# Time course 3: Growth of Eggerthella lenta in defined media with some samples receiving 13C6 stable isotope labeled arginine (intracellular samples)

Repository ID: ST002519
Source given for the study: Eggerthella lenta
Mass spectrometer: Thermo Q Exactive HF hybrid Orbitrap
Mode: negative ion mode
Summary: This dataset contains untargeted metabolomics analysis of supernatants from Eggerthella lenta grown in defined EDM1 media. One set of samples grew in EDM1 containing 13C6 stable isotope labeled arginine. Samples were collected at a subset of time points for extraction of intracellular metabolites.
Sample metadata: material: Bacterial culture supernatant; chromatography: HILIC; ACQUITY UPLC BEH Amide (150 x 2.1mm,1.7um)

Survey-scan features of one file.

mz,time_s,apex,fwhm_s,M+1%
212.1293,651,1.2e4,7,-
335.8913,652,2.6e4,43,-
61.9796,652,2.0e4,11,-
212.0200,652,1.4e4,13,-
112.9635,652,1.3e4,30,-
212.0863,652,9.9e3,10,-
158.0459,652,9.2e3,10,-
128.0089,652,8.2e3,28,-
117.0422,654,1.4e4,16,-
173.9690,654,7.7e3,25,-
91.0061,655,3.3e4,7,-
158.9392,656,1.3e4,56,-
113.0077,656,1.3e4,27,-
240.9111,656,7.6e3,17,-
119.0236,656,7.3e3,74,-
163.9414,656,7.2e3,10,-
208.9364,657,1.3e4,50,-
202.9291,658,6.1e4,70,-
239.9032,658,5.9e4,45,-
146.9616,658,2.4e4,15,-
285.9087,659,6.7e4,40,-
237.9306,659,7.1e3,20,-
236.9295,659,1.4e4,19,-
302.8991,659,7.7e3,48,-
257.9138,660,1.6e4,26,-
174.9152,660,1.1e4,24,-
116.0134,660,8.7e3,8,-
115.8987,660,7.1e3,20,-
212.1323,661,1.5e4,21,-
256.8935,661,7.1e3,65,-
91.0203,663,4.0e4,12,-
353.8488,663,6.9e3,13,-
146.9606,663,2.1e4,10,-
199.8994,663,1.6e4,73,-
116.9525,663,8.8e3,14,-
91.0004,664,2.2e4,25,-
100.9050,664,8.3e3,24,-
138.0197,664,8.1e3,19,-
116.9064,666,7.6e3,7,-
116.9304,667,9.4e3,5,-
